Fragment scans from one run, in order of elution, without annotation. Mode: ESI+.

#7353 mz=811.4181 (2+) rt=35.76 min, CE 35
736.7745	100
680.2391	55
737.4568	37
681.0029	22
1165.5054	18
788.3841	14
1164.5798	13
722.8555	13
666.2485	12
793.6171	11
1222.5690	11
1066.4082	10
789.0997	8
723.5411	7
728.1176	6
1166.5437	6
1065.4081	5
995.4497	4

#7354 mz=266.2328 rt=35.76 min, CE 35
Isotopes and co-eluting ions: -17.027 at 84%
237.9402	100
201.9857	58
249.1553	38
166.1057	10
174.0230	9
167.1330	6

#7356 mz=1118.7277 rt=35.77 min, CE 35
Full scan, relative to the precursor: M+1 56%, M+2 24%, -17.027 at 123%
794.5699	100
503.3539	93
956.7261	48
502.1574	41
1074.3533	21
1082.8180	18
604.4952	16
1030.5189	14
1060.7366	14
1049.4923	11

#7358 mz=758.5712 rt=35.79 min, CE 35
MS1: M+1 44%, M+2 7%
496.4774	100
478.4020	36
502.4717	34
625.9171	23
724.4473	4

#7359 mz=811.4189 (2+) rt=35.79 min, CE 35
736.7680	100
680.2342	47
737.4330	27
1165.5511	18
788.4900	18
722.9890	18
680.9659	14
666.2728	13
1164.6377	11
793.7265	9
1222.4713	6
1066.4865	6
667.0497	5
1166.4529	5
728.5845	5
995.3936	5
1065.4314	4

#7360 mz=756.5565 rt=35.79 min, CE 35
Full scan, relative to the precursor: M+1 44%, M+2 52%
738.3041	100
500.3751	96
496.1393	79
478.2409	68
583.7331	64
720.2623	40
439.3736	29
613.5576	22
594.6082	21
441.7701	15
600.2849	12
378.2519	10
656.4977	10
666.3726	9
522.7076	7
480.2419	7
608.9821	5

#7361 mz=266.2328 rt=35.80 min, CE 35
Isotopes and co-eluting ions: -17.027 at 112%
237.9706	100
202.0064	64
249.1751	62
166.1339	12
174.0033	8
167.1152	6
223.1376	5

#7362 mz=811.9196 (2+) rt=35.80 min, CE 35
737.5004	100
736.7863	53
681.0400	39
788.9974	35
680.3396	29
723.2559	20
1166.4795	16
794.0573	13
666.9588	12
1165.5873	11
1223.6061	8
666.1017	7
1222.6818	7
1067.4187	6
1164.4668	6
729.0759	5
1066.4978	5
996.4802	4

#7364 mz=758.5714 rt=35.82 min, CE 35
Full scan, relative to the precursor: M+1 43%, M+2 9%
502.4844	100
496.3217	82
667.8318	13
575.4785	11
479.1588	10
478.1167	5

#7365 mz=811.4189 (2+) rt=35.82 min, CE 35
736.9369	100
680.2911	45
788.5041	18
1165.5000	15
666.2376	12
681.0681	10
722.8653	10
1166.4878	6
1164.5398	6
1222.6091	5
1066.4354	5
1221.6522	5
737.9149	4
794.0552	4

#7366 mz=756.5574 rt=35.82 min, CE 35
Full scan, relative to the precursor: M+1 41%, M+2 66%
500.3470	100
478.4451	83
608.4934	79
738.4758	56
718.0600	39
419.5133	33
660.5649	28
646.8170	21
576.6931	21
668.0815	21
620.5720	16
367.2319	16
457.2950	14
708.7451	14
518.2704	12
428.1169	12
571.3730	11
658.0544	10

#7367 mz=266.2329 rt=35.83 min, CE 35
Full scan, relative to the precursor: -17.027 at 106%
238.0074	100
201.9556	49
249.2438	31
166.1312	10
151.1718	7
174.1227	6
167.1593	5

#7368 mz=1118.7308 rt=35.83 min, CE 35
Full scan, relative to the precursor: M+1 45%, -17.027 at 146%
955.9420	100
1100.5352	77
989.2642	59
900.2498	49
511.4359	27
740.8130	26
424.3969	25
349.2094	23
1080.5005	22
794.3702	10
485.5672	10
528.6107	9
813.2397	6

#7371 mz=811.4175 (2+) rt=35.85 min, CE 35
736.7292	100
680.1934	51
737.5504	34
788.5797	25
680.9050	18
723.0101	18
1165.5133	16
666.1768	15
793.6136	12
1222.5164	10
1066.4736	8
1166.6633	7
1164.5016	6
728.3650	6
1065.6614	5
1223.4724	5
666.8480	5
794.4494	4

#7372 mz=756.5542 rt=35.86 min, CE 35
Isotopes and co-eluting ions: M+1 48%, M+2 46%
496.2195	100
615.2498	69
500.3291	64
612.5195	55
557.5660	34
478.4089	31
696.2958	24
738.3964	20
739.5231	18
585.3347	17
589.3293	17
622.1370	15
353.6978	12
487.9604	12
734.4762	11
545.3321	10
728.8884	10
698.3977	9

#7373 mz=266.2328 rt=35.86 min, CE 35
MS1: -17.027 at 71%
237.9636	100
249.1552	66
202.0924	58
165.9686	12
248.0401	12
174.0930	10
151.0401	7
166.9958	5

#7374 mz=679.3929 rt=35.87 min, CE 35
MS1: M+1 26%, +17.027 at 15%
661.5316	100
465.8986	52
538.4967	52
245.1263	43
646.8489	42
532.5298	40
576.3796	39
464.5009	36
367.3969	35
482.3252	33
633.4300	28
581.6078	25
484.0941	25
368.4567	25
579.5724	23
466.8365	22
339.2246	21
662.8571	19

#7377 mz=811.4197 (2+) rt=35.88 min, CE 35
736.7698	100
680.2467	52
737.4921	29
788.5980	28
1165.5461	21
680.9651	18
722.7601	14
666.2755	14
1166.5134	9
1066.4845	8
794.0239	8
1164.5125	8
1222.5364	7
723.4228	7
802.3583	6
728.1774	5
1065.5214	5

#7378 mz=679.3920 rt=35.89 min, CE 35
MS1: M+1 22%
582.9600	100
562.4726	78
643.5585	70
605.4813	69
403.0910	66
620.3339	62
497.4061	58
594.5180	49
645.7141	47
657.8280	44
663.5354	42
559.4478	41
496.2859	40
661.4914	38
602.3261	37
561.1811	35
517.3214	34
549.2552	33

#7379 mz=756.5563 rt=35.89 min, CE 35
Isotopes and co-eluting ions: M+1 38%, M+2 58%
628.2208	100
500.4548	96
702.3523	96
738.4287	78
695.5275	62
496.3527	57
518.5081	51
658.5731	50
665.9064	44
478.4166	38
358.2213	36
278.7094	35
593.4795	29
653.1484	25
611.0380	25
281.2626	25
694.7677	25
241.9999	22

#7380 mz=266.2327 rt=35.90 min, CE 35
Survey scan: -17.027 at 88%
238.0186	100
249.0586	57
202.0343	45
166.0730	10
151.1510	9
248.1360	7
173.9833	7
167.1061	7
223.0606	6

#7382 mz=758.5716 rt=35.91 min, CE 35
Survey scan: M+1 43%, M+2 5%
478.4249	100
496.2202	99
502.4332	64
740.9516	27
546.2991	23
575.3506	21
704.2373	19
561.5140	16
739.3897	11

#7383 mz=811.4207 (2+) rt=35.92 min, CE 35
736.9814	100
680.3787	51
788.4871	16
1165.5762	14
666.4404	14
722.8316	13
736.3511	11
1164.7595	11
793.7241	9
1222.4622	8
1066.4897	6
1166.5286	5
802.1804	5
728.0003	5
1065.4685	4
681.4219	4

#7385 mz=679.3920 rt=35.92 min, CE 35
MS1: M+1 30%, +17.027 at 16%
661.3132	100
665.8339	98
502.2419	96
467.3094	71
543.5950	69
647.3968	62
453.1327	51
637.4136	51
431.6793	47
604.2670	46
551.1404	42
547.5922	39
401.2382	34
492.3079	33
595.5533	33
573.9886	30
544.5668	29
652.5729	23

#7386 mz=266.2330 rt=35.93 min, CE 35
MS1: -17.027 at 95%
238.0335	100
202.1044	59
249.2338	35
166.0754	11
166.9866	6
256.9875	6
174.0731	5

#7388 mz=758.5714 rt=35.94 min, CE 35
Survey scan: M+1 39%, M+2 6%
502.4921	100
740.2352	32
575.5730	23
478.4595	21
419.1745	14
660.8087	13
561.2709	9
496.2523	8
699.2593	7
602.6801	7
595.9267	6
610.0875	6
498.3297	5

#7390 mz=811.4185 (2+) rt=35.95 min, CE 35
736.7447	100
680.2238	55
737.4906	29
788.5130	26
722.9473	20
666.2434	17
1165.5144	17
680.9703	15
794.0385	9
1164.5790	8
1222.5168	8
1066.4736	7
1166.5261	6
802.1160	6
995.4440	5
793.2947	4

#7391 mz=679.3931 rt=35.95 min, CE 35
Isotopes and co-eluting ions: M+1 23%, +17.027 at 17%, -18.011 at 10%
650.3425	100
661.7309	94
581.1566	68
570.4450	67
647.0605	57
467.3702	48
643.9387	38
453.3527	37
379.4477	37
657.5193	33
449.0835	32
342.3154	25
475.8853	23
497.0715	23
489.3666	22
293.2278	20
635.2436	20
483.3039	19

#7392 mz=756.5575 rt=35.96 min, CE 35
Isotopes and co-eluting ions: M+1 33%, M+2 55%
500.2978	100
478.4705	58
688.2881	56
496.4153	55
587.2484	52
615.4770	34
527.6604	34
594.7862	33
738.2576	32
518.3597	28
593.0323	27
573.5085	26
485.2609	25
606.7393	24
607.5442	23
720.1325	22
520.3383	19
526.3813	19

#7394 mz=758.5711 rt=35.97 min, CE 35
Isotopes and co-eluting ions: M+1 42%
478.3060	100
496.4515	86
740.3514	34
502.3311	27
575.5572	24
501.3440	12
573.6429	11
698.4591	6
479.3264	5
657.2166	5
520.3748	5

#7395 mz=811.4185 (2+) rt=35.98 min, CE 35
736.7629	100
680.3470	65
737.4649	29
722.9328	19
1165.4719	18
788.5202	17
666.5068	14
1164.4469	11
794.1022	7
793.3588	7
1222.5471	7
1066.4529	6
1166.4730	6
1065.4683	5
727.7529	5
1221.5161	5

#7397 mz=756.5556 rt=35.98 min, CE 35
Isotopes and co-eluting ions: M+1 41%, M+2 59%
500.4417	100
496.3609	72
738.3718	64
426.4125	46
478.4672	32
615.5533	32
695.5132	26
658.4139	21
728.5591	19
518.3701	19
543.4280	18
627.6848	15
683.2603	10
594.6465	8
301.2534	7

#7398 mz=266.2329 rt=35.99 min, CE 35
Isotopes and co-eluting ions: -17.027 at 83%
237.9182	100
201.9369	54
249.0724	34
166.1417	11
138.1303	6
174.0831	6
167.1921	4
202.9954	4
222.7919	4

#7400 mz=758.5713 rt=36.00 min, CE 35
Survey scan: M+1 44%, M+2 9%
496.5896	100
502.3573	77
740.5449	30
501.6564	20
575.4172	15
596.3170	9
497.5029	7
325.1616	6
520.5272	6
730.3106	4

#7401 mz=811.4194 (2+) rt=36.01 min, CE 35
736.7737	100
680.5249	53
737.5535	33
788.5077	20
1165.5443	18
666.2879	16
722.8634	15
679.8222	10
793.8198	9
1222.5438	8
1164.4835	8
802.0851	7
723.5878	7
1065.4485	6
1066.5453	5
1166.4854	5
727.8995	4
667.0278	4

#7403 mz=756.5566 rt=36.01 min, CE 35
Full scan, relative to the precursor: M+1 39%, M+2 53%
548.5045	100
496.3785	83
478.2322	64
711.9536	56
502.5066	48
544.3053	44
678.9871	41
695.3239	35
615.6155	33
699.7557	32
595.4136	19
658.2075	18
469.2753	18
430.1780	18
518.5575	16
719.8482	15
253.9708	10
266.0270	9

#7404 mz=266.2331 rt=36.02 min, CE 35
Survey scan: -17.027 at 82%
238.0339	100
201.9659	66
249.1282	47
166.1131	15
174.0577	6
167.0375	5
203.0097	5
248.2142	4
138.0446	4

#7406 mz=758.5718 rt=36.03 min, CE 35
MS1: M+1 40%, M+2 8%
502.4540	100
608.4976	70
496.5000	39
670.7911	38
575.1544	25
740.4700	15
257.1790	13
478.4397	8
646.7296	5

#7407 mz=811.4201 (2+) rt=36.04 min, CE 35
736.7626	100
680.2160	54
737.5734	36
1165.5361	20
680.9882	17
788.3400	15
666.2118	14
722.7700	14
1164.5239	10
794.0174	9
1222.5171	9
789.0408	9
1066.4462	9
728.5206	7
802.1393	6
793.4114	6
723.5719	6
1166.5199	6

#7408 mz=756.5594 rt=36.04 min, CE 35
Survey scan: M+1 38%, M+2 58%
500.2459	100
478.3789	41
573.5598	39
628.4921	21
663.7345	20
548.0928	18
738.2166	14
496.3915	14
616.0558	14
555.1219	12
604.3652	12
259.0478	12
422.0942	10
574.5528	9
658.6943	9
229.2054	8
450.4595	8
445.2967	7

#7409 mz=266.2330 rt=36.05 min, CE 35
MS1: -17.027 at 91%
237.9966	100
202.0285	51
249.0874	42
166.0322	9
167.1452	7
173.9845	7
248.1697	7

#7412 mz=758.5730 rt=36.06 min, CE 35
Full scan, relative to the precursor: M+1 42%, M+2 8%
478.2885	100
496.4160	69
502.3861	66
575.2502	35
740.2112	21
604.3311	13
612.5981	13
444.1113	11
624.0045	10

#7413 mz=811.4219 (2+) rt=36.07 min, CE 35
736.9289	100
680.5374	44
788.5087	21
1165.5750	15
666.4922	13
722.9368	11
794.0799	8
1222.5962	8
679.8242	7
1066.4883	7
728.1454	7
1164.4814	6
1166.5326	5
737.8874	4
793.3585	4
801.9927	4

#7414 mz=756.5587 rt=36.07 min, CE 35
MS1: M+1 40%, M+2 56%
500.3961	100
496.2198	62
738.7223	54
478.4838	46
519.1991	32
615.6179	27
608.6539	22
730.5298	21
600.3683	19
738.1130	16
586.2498	14
594.4710	12
609.4152	11
502.2853	10
658.1224	10
640.1519	10
419.1046	9
476.4305	8

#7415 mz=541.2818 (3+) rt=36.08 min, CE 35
736.5201	100
491.3516	11
509.6970	8
525.6370	5
497.8992	5

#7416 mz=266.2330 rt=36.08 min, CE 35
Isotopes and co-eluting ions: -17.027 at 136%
237.9854	100
248.9841	71
202.0301	46
166.1860	12
174.0419	7
167.1161	7
222.9230	4

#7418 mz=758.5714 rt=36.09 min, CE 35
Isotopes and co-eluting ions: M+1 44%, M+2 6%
496.4382	100
520.1791	66
502.3157	54
740.5222	54
501.5218	44
500.5203	37
478.3127	36
596.2158	24
722.6435	23
575.4521	20
443.5059	18
479.2018	17
725.6351	8

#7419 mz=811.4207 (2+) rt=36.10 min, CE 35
736.7731	100
680.2609	52
737.4573	34
788.5355	32
1165.5571	21
723.0199	17
681.0796	14
793.6543	14
666.5528	13
1164.4736	9
1222.5334	9
1066.4683	8
728.2453	7
1166.6648	6
1065.4519	5
1223.5153	4

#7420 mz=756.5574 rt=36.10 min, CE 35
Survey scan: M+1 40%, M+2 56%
500.3978	100
496.3531	58
677.3023	56
478.4885	54
367.3151	47
738.3947	45
720.1899	31
740.9082	29
693.3527	29
518.3539	26
502.9734	24
540.5381	21
615.3791	21
569.5170	18
467.1818	18
594.1821	17
739.1837	14
570.5053	13

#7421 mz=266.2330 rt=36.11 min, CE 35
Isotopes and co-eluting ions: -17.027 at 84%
237.9633	100
249.0144	60
202.0457	58
166.0453	10
174.0231	6
248.2013	5
167.0374	5

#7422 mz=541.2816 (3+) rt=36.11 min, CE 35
736.3696	100
737.0209	50
491.4252	17
509.6600	13
680.0408	7
525.6089	7

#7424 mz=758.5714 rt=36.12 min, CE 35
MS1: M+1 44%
502.3231	100
496.4185	51
478.3655	30
596.2946	29
560.0585	22
600.4219	18
660.4915	16
643.4968	14
445.6517	14
485.2702	12
576.9785	10
500.2953	8
501.3982	8
283.0987	7
532.4913	7
617.3885	6
681.5047	5
574.6069	4

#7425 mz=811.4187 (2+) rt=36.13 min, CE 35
736.9963	100
680.3798	61
788.5302	25
722.9179	17
1165.4760	17
736.3528	13
793.8064	10
1164.4749	10
1222.4927	9
666.1710	8
1066.4636	8
728.1248	6
738.0115	6
1166.5391	5
681.3801	5
1065.4080	4
666.9506	4
995.3637	4

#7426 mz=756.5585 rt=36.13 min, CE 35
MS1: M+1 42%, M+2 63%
478.3779	100
496.3727	59
500.4233	56
514.3586	31
267.2182	28
738.3841	26
615.2790	20
618.4778	19
482.4542	19
693.3963	18
518.2236	16
488.2790	16
669.2117	15
448.2795	15
340.3058	15
573.3094	12
697.0470	9
592.3766	7

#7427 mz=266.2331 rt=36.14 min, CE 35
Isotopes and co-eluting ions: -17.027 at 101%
238.0192	100
249.1420	70
202.1387	56
166.0629	19
248.2816	11
174.0202	8
239.0238	5
167.1031	5
223.0125	5

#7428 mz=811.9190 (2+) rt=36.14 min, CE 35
737.4594	100
680.9160	38
736.6750	29
680.1711	23
788.9018	22
794.1184	13
723.1943	12
1166.4630	12
1165.5178	11
666.9844	8
1223.5125	7
666.1921	6
728.7025	5
1066.4562	5
802.7079	5
789.6337	5
1067.4839	4
1222.4725	4

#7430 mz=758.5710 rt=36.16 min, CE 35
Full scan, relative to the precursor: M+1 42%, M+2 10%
502.2376	100
496.2427	34
478.6598	24
740.3654	21
617.3033	17
737.0031	16
497.5323	11
382.2902	11
281.1114	8
503.1335	7
348.1110	5
414.3448	4

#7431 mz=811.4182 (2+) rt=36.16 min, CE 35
736.9277	100
680.4029	50
788.4682	21
1165.5688	13
666.5965	12
1164.7480	11
722.7791	11
1066.4958	7
1222.4911	7
793.6759	6
1065.6299	5
794.3447	4

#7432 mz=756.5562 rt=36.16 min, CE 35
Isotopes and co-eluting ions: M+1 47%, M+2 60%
500.3409	100
496.4619	29
637.4567	26
478.3513	20
696.8970	19
724.8876	14
696.0650	14
685.9735	13
738.5114	13
615.4071	11
720.4896	11
309.9975	7
418.1976	7
444.1226	7
415.3287	6
649.5423	5
391.3444	4

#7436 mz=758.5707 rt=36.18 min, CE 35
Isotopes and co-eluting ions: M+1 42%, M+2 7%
502.4692	100
496.2565	77
478.4058	56
524.2888	28
500.5349	17
704.8558	12
505.5079	9
479.1914	7
520.3706	7
740.5999	7
469.9435	5
739.4066	5

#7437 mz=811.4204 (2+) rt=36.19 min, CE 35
736.7574	100
680.4037	58
737.4615	39
788.4957	23
1165.5267	20
722.8092	16
666.2168	12
1164.5336	8
1222.5702	8
793.5482	8
1066.4911	7
1166.6094	5
1065.5201	5
728.0254	4
1221.5394	4
723.5065	4
995.4039	4

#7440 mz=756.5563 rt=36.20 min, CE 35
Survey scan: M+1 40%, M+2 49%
496.4001	100
738.4020	64
500.3580	48
594.5776	32
650.2580	23
616.1132	21
464.3518	19
306.1848	19
649.1965	18
502.7217	17
478.1977	16
656.2436	15
654.9399	13
573.6078	13
322.9709	13
740.3469	13
273.0242	12
558.9943	11

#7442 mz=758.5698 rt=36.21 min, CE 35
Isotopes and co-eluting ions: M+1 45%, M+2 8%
496.2794	100
478.4434	85
502.4991	62
575.3557	20
664.1658	18
573.7333	13
501.0233	12
505.1257	11
740.4929	9
518.4860	9
618.4868	8
659.6339	7
443.2339	7
480.0170	4

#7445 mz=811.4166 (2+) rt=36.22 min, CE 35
736.9399	100
680.3614	48
788.5919	19
1165.5411	14
666.2516	11
722.8140	10
793.6277	8
1222.5244	6
1066.5126	6
1164.5692	6
1166.5300	6

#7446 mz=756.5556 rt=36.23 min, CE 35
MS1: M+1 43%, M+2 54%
500.4214	100
562.2958	74
496.3452	41
573.4130	28
696.4831	28
429.9208	24
684.4295	18
661.7853	18
711.5710	16
502.9009	16
428.1349	13
695.5116	12
518.5087	12
445.2267	10
677.2230	10
615.4999	9
443.6774	9
321.8484	9

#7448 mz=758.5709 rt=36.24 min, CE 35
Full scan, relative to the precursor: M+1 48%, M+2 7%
502.4097	100
478.4501	52
496.3558	48
740.3130	37
503.0392	12
428.0745	9
614.5871	9
575.5364	7

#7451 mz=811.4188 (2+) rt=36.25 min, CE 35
736.8105	100
680.2531	39
737.5600	23
788.5515	19
666.3420	17
681.0208	16
1165.5243	13
722.7849	11
1164.6351	10
1222.5240	9
793.5911	7
1066.4360	7
1166.5105	6
1065.3853	6
727.7007	5
723.4548	4

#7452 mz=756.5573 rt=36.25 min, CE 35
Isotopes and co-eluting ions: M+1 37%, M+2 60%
496.4923	100
615.5167	54
564.8112	42
714.1636	40
503.1360	39
500.3069	36
710.7535	33
520.4457	31
478.2706	27
573.2072	25
502.3938	20
695.2180	20
382.2055	19
620.4114	19
498.4205	17
279.0761	16
429.9611	15
675.9029	15

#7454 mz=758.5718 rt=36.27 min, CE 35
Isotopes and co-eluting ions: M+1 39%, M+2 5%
496.2792	100
502.3638	51
478.3613	38
575.7516	32
739.8481	10

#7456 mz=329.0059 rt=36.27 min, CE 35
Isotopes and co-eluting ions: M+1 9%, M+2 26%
252.9306	100
250.9874	51
175.0145	22
177.0242	11
99.0611	6

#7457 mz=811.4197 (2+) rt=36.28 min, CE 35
736.7852	100
680.2042	49
737.5745	42
788.4853	24
1165.6022	19
681.0403	18
666.1606	13
722.8489	11
793.6169	10
1222.5266	9
1164.5706	9
1066.6484	7
1166.6389	6
728.0151	6
801.9460	6
1065.6501	5
666.9853	5
995.4650	5

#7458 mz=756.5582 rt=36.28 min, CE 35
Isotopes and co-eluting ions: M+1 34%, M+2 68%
496.3932	100
706.9933	60
739.2722	60
478.4308	58
502.9800	52
721.4148	48
493.8002	47
500.5263	46
572.8991	36
573.5112	34
618.6265	32
580.3574	31
712.7819	25
435.1874	25
445.6757	25
695.5923	24
738.6255	22
287.1436	21

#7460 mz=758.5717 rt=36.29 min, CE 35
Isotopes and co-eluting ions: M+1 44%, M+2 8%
502.3299	100
478.4849	77
496.2708	63
570.2827	57
544.0954	25
349.3923	24
705.1865	22
636.2021	20
448.4387	18
423.1597	18
621.4243	14
586.4196	14
368.2451	12
618.6061	10
660.5950	6
575.6679	6

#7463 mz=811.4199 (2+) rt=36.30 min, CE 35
737.0369	100
680.6459	37
1165.5840	21
736.4322	20
723.0859	17
788.2416	16
680.0089	15
1222.5200	11
789.0327	10
793.5323	10
666.8720	9
1066.5393	9
1164.4813	8
666.1625	8
738.0375	8
1166.5873	7
728.2298	6
794.4220	5

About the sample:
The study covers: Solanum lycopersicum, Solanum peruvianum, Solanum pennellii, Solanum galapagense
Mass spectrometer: LTQ-FT (Thermo Fisher Scientific)
Sample: cultivar: LA1589; tissue: fruit; organism: Solanum pimpinellifolium
Data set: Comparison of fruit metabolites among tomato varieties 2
